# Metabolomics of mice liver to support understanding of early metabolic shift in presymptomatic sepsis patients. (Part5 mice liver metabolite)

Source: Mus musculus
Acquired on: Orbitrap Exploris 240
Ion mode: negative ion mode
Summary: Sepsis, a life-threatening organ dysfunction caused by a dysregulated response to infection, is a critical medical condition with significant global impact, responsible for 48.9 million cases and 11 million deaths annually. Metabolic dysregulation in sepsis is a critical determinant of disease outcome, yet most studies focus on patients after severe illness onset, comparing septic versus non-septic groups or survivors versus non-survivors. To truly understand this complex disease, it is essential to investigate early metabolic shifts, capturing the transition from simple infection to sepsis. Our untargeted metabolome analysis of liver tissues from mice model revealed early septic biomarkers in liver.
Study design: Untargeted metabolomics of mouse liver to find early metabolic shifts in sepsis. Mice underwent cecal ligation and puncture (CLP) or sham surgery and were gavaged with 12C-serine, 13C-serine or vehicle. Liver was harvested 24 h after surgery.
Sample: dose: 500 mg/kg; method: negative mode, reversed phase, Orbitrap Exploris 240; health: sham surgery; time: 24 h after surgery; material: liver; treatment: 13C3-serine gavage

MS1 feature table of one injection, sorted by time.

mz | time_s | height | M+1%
570.211 | 564 | 4.1e4 | -
756.740 | 564 | 3.9e4 | -
361.166 | 565 | 9.7e4 | -
457.298 | 565 | 7.5e4 | -
784.056 | 565 | 6.8e4 | -
378.157 | 565 | 6.1e4 | -
327.831 | 565 | 4.3e4 | -
474.781 | 565 | 3.9e4 | -
422.230 | 565 | 3.9e4 | -
515.202 | 565 | 9.6e4 | -
189.858 | 565 | 6.5e4 | -
607.090 | 565 | 6.3e4 | -
224.909 | 565 | 4.7e4 | -
574.226 | 565 | 3.7e4 | -
147.939 | 565 | 3.7e4 | -
502.224 | 566 | 1.6e5 | 30
505.173 | 566 | 1.5e5 | 27
471.115 | 566 | 1.3e5 | -
461.159 | 566 | 1.3e5 | -
410.162 | 566 | 1.1e5 | -
529.147 | 566 | 8.8e4 | -
539.102 | 566 | 8.8e4 | 28
518.143 | 566 | 5.1e4 | -
554.169 | 566 | 4.6e4 | -
795.087 | 566 | 4.2e4 | -
520.140 | 566 | 3.9e4 | -
617.046 | 566 | 3.7e4 | -
248.922 | 566 | 3.7e4 | -
278.890 | 567 | 4.0e4 | -
675.078 | 567 | 6.9e4 | -
564.197 | 567 | 6.5e4 | -
485.167 | 567 | 6.2e4 | -
796.087 | 567 | 3.9e4 | -
102.934 | 568 | 8.2e4 | -
573.332 | 569 | 2.4e5 | 23
219.951 | 569 | 9.5e4 | -
178.904 | 569 | 4.5e4 | -
204.897 | 569 | 4.0e4 | -
486.161 | 569 | 4.2e4 | -
747.692 | 570 | 5.5e4 | -
541.824 | 570 | 3.9e4 | -
241.914 | 571 | 8.0e4 | -
306.908 | 571 | 3.9e4 | -
174.951 | 571 | 3.8e4 | -
165.894 | 571 | 3.7e4 | -
617.358 | 572 | 1.5e5 | 36
206.855 | 572 | 5.8e4 | -
393.894 | 573 | 5.1e4 | -
666.060 | 573 | 4.7e4 | -
327.906 | 573 | 4.2e4 | -
204.018 | 574 | 5.5e4 | -
661.385 | 575 | 9.8e4 | -
102.934 | 575 | 8.5e4 | -
266.896 | 575 | 5.0e4 | -
678.798 | 575 | 3.7e4 | -
221.843 | 575 | 3.8e4 | -
219.845 | 576 | 6.1e4 | -
476.831 | 577 | 6.3e4 | -
705.411 | 577 | 5.4e4 | -
155.897 | 577 | 4.8e4 | -
619.767 | 578 | 4.6e4 | -
260.917 | 578 | 4.4e4 | -
191.932 | 579 | 5.1e4 | -
754.740 | 579 | 5.1e4 | -
188.888 | 579 | 4.0e4 | -
233.890 | 579 | 3.7e4 | -
690.749 | 581 | 4.2e4 | -
182.902 | 582 | 4.2e4 | -
793.690 | 582 | 3.9e4 | -
582.881 | 584 | 4.1e4 | -
116.929 | 585 | 2.6e5 | -
183.856 | 585 | 2.5e5 | -
99.926 | 585 | 2.4e5 | -
134.895 | 585 | 2.0e5 | -
145.924 | 585 | 2.0e5 | -
102.932 | 585 | 1.6e5 | -
223.901 | 585 | 1.1e5 | -
142.929 | 585 | 8.8e4 | -
132.923 | 585 | 7.1e4 | -
86.947 | 585 | 4.8e4 | -
174.951 | 585 | 4.5e4 | -
212.911 | 587 | 2.6e5 | -
186.904 | 587 | 1.9e5 | -
515.823 | 587 | 1.8e5 | -
384.161 | 587 | 1.8e5 | 22
241.914 | 587 | 1.6e5 | -
223.901 | 587 | 1.4e5 | -
312.836 | 587 | 1.2e5 | -
121.905 | 587 | 1.1e5 | -
201.867 | 587 | 1.0e5 | -
338.874 | 587 | 1.0e5 | -
83.931 | 587 | 9.2e4 | -
527.808 | 587 | 7.1e4 | -
147.947 | 587 | 7.1e4 | -
556.816 | 587 | 6.8e4 | -
175.962 | 587 | 5.5e4 | -
171.947 | 587 | 5.4e4 | -
390.872 | 587 | 5.3e4 | -
165.894 | 587 | 4.7e4 | -
583.811 | 587 | 4.2e4 | -
